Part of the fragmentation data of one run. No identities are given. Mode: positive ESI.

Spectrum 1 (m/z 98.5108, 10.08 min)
87.003 [100.0] 96.008 [82.2] 97.008 [8.0] 77.997 [6.2] 86.007 [4.9]
90.947 [4.5]

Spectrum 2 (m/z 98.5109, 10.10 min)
87.003 [100.0] 96.008 [86.2] 77.998 [9.4] 97.008 [8.5] 90.945 [5.2]

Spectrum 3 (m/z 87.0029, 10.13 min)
87.005 [100.0] 76.999 [55.9]

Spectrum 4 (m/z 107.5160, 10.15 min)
86.005 [100.0] 95.009 [81.2] 87.004 [25.4] 104.015 [13.1] 93.014 [7.2]
75.009 [6.7] 94.012 [6.7] 77.001 [6.1] 98.949 [5.1] 88.931 [4.6]
96.990 [4.2] 85.957 [4.0]

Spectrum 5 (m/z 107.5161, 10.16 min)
95.009 [100.0] 86.005 [85.2] 96.006 [21.2] 84.015 [15.3] 98.015 [14.8]
93.024 [13.5] 87.008 [8.7] 97.009 [8.5] 86.974 [7.9] 86.057 [7.7]
97.943 [6.3] 77.990 [6.1] 89.933 [6.1] 88.928 [4.5]

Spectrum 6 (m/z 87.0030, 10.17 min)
87.003 [100.0] 84.014 [39.5] 77.998 [29.8]

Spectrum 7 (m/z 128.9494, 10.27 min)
128.951 [100.0] 89.940 [19.4] 120.031 [15.3] 88.947 [14.4] 118.938 [14.4]
107.955 [14.0] 112.957 [13.1] 98.950 [12.6] 116.937 [11.3] 83.047 [9.9]
97.008 [9.9] 110.971 [9.9] 111.966 [9.9] 125.960 [9.9] 124.948 [9.5]

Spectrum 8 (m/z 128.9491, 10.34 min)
128.951 [100.0] 88.972 [11.8] 110.056 [11.8] 107.051 [10.6] 86.951 [8.9]
113.962 [8.9] 107.945 [8.1] 108.954 [6.1] 124.977 [4.9]

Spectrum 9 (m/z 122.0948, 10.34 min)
105.069 [100.0] 122.095 [41.6] 99.947 [22.7] 113.963 [19.2] 109.941 [9.6]
97.951 [7.2] 117.960 [7.2] 106.069 [6.5]

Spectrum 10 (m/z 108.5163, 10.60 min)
87.003 [100.0] 96.008 [97.3] 105.015 [27.9] 99.950 [11.3] 90.947 [7.5]

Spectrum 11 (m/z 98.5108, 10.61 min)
96.007 [100.0] 87.003 [84.6] 86.003 [7.7] 97.000 [6.9]

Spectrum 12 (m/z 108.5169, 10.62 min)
87.002 [100.0] 96.008 [50.1] 105.013 [19.0] 77.997 [11.5] 99.005 [10.8]
86.006 [9.5] 90.944 [9.5] 99.943 [8.5]

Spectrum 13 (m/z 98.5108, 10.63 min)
87.003 [100.0] 96.009 [52.8] 87.100 [7.4] 83.995 [5.3] 85.999 [5.1]

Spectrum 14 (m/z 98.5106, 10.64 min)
87.002 [100.0] 96.008 [72.4] 90.948 [19.3] 88.954 [8.7]

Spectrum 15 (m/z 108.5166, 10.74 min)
87.004 [100.0] 96.008 [65.4] 87.121 [10.8] 99.950 [10.8] 86.006 [7.7]
95.009 [6.4] 82.995 [5.3]

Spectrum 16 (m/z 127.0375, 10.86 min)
127.038 [100.0] 109.023 [11.6] 102.968 [11.0] 81.031 [9.4] 84.960 [8.1]
85.957 [5.0]

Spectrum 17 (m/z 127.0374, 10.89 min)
127.038 [100.0] 84.960 [14.9] 109.027 [11.1] 99.042 [5.1] 82.064 [4.7]

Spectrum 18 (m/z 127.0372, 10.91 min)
127.038 [100.0] 84.958 [18.4] 109.024 [7.0] 103.942 [4.0] 117.932 [3.7]
102.971 [2.6] 108.042 [1.8]

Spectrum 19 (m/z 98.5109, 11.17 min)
87.003 [100.0] 96.008 [72.3] 77.999 [11.1] 90.009 [9.9] 90.947 [9.5]
86.002 [8.7]

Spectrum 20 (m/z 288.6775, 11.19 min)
110.070 [100.0] 116.070 [56.4] 251.147 [54.2] 223.156 [53.2] 86.093 [24.5]
252.156 [15.6] 211.142 [13.1] 224.155 [12.6] 178.134 [12.2] 244.043 [9.2]
183.150 [8.3] 216.121 [8.0] 217.145 [7.3] 217.076 [7.1] 168.132 [6.2]
82.071 [6.0] 121.048 [6.0] 132.077 [6.0] 158.092 [5.7] 206.125 [5.5]
267.908 [5.5] 199.079 [5.0] 246.131 [5.0] 249.148 [5.0] 287.176 [5.0]
98.058 [4.8] 188.994 [4.8] 193.135 [4.8] 211.113 [4.8] 138.066 [4.6]
178.995 [4.6] 251.107 [4.6] 287.101 [4.4] 213.147 [4.1] 261.017 [4.1]

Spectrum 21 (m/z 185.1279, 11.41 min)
185.130 [100.0] 86.094 [51.6] 163.114 [43.0] 161.071 [24.7] 182.077 [22.4]
152.064 [20.2] 125.037 [19.7] 143.989 [18.4] 113.031 [17.9] 173.077 [17.5]
131.001 [14.8] 181.125 [14.8] 143.060 [14.4] 175.081 [14.4] 125.964 [13.9]
158.138 [13.9] 161.097 [13.9] 89.040 [13.5] 118.939 [12.6] 181.978 [12.6]
157.136 [12.1] 162.967 [11.7] 75.027 [10.3] 102.971 [9.9] 149.010 [9.9]
181.946 [9.9] 168.102 [9.4] 157.124 [7.6] 175.985 [7.6] 93.034 [7.2]
181.788 [7.2] 156.100 [5.4]

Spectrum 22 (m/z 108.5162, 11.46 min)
87.002 [100.0] 96.008 [50.7] 105.009 [19.7] 78.004 [14.7] 92.000 [10.0]
99.012 [7.7] 97.007 [6.3]

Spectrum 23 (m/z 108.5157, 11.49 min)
87.002 [100.0] 96.010 [15.8] 86.001 [10.0] 95.011 [8.0] 77.995 [5.4]
84.892 [5.4]

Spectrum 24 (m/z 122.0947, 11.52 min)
105.069 [100.0] 122.097 [44.4] 103.052 [10.2] 105.022 [9.6] 105.044 [9.6]
79.028 [7.8] 79.053 [7.2] 106.068 [6.1] 108.957 [5.5] 82.028 [4.8]

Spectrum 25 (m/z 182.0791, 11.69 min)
182.083 [100.0] 87.054 [18.3] 97.041 [17.5] 164.069 [17.1] 116.071 [12.9]
163.115 [12.5] 112.951 [12.1] 138.060 [12.1] 163.069 [12.1] 141.075 [11.2]
110.033 [10.0] 153.107 [10.0] 153.143 [9.2] 121.075 [8.3] 155.103 [8.3]
165.097 [8.3] 159.968 [7.9]

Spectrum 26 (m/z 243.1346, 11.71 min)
243.136 [100.0] 120.079 [27.8] 225.164 [17.5] 226.153 [10.3] 197.981 [6.0]
104.051 [5.3] 141.102 [4.9] 181.095 [4.9] 225.114 [4.5] 172.112 [4.1]
192.042 [3.9]

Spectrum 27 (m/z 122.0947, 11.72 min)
105.068 [100.0] 122.094 [24.1] 79.055 [7.5]

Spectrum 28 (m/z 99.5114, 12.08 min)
97.008 [100.0] 88.006 [62.8] 98.003 [35.8] 79.020 [17.3] 89.999 [10.6]

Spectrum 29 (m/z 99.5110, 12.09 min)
97.009 [100.0] 88.003 [24.4] 78.995 [6.0] 92.953 [4.4]

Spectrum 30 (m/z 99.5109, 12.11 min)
97.008 [100.0] 88.003 [48.7] 98.002 [16.0] 89.998 [8.8] 78.991 [6.8]
87.912 [6.6]

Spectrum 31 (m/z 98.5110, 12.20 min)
96.008 [100.0] 87.003 [75.1] 97.008 [36.1] 88.002 [17.3] 96.109 [14.5]
86.005 [11.2] 77.998 [10.4] 95.008 [10.0]

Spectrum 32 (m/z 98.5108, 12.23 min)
96.009 [100.0] 87.003 [73.8] 97.009 [30.0] 88.021 [23.7] 87.102 [8.5]
95.011 [7.8] 87.998 [6.7] 90.946 [6.4]

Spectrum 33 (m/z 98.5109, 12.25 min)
87.003 [100.0] 96.008 [46.3] 88.022 [13.6] 95.009 [7.5] 77.998 [5.4]
86.003 [4.5] 90.938 [4.4] 92.947 [4.2]

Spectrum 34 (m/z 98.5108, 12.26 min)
96.008 [100.0] 87.003 [75.2] 88.002 [14.1] 97.008 [13.1] 88.020 [8.5]
77.998 [7.3] 92.001 [7.1]

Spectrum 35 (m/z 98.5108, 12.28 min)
87.004 [100.0] 96.008 [67.5] 90.948 [20.0] 86.007 [8.9] 79.017 [8.6]
82.995 [7.5] 97.008 [7.5] 77.993 [7.2] 81.956 [7.2] 91.916 [4.7]
88.020 [4.4]

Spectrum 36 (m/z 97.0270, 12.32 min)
87.003 [100.0] 82.996 [19.8] 86.984 [18.0] 77.995 [6.6]

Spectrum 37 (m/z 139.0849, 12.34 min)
139.085 [100.0] 109.074 [24.3] 121.072 [22.2] 115.999 [7.7] 128.991 [7.1]
80.051 [6.5] 90.947 [6.2] 99.052 [6.2] 99.945 [4.7]

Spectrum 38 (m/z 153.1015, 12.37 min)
153.104 [100.0] 123.093 [34.5] 110.976 [16.8] 131.971 [15.5] 93.035 [11.5]
116.002 [11.5] 115.940 [11.1] 135.037 [10.2] 109.925 [9.7] 125.955 [9.7]
134.054 [9.7] 151.010 [9.3] 120.871 [8.0] 134.990 [7.1] 135.089 [7.1]
131.036 [5.8] 98.969 [5.3]

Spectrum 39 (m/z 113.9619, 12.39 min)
113.962 [100.0] 90.947 [49.8] 108.958 [30.3] 100.941 [16.0] 109.010 [9.0]
99.975 [8.7] 99.005 [6.8] 112.012 [6.6] 110.961 [4.6]

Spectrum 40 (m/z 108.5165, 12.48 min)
96.008 [100.0] 87.003 [65.8] 77.998 [11.9] 95.010 [7.6] 86.026 [6.6]
98.013 [5.7] 105.014 [5.7]

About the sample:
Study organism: Escherichia coli
Acquired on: maXis 4G
Extract: solid-phase extraction, methanol eluate
Medium: tryptic soy broth
Material: culture supernatant
Title: AMG Bloom Attack
Keywords: bacteria, cultures, bloom
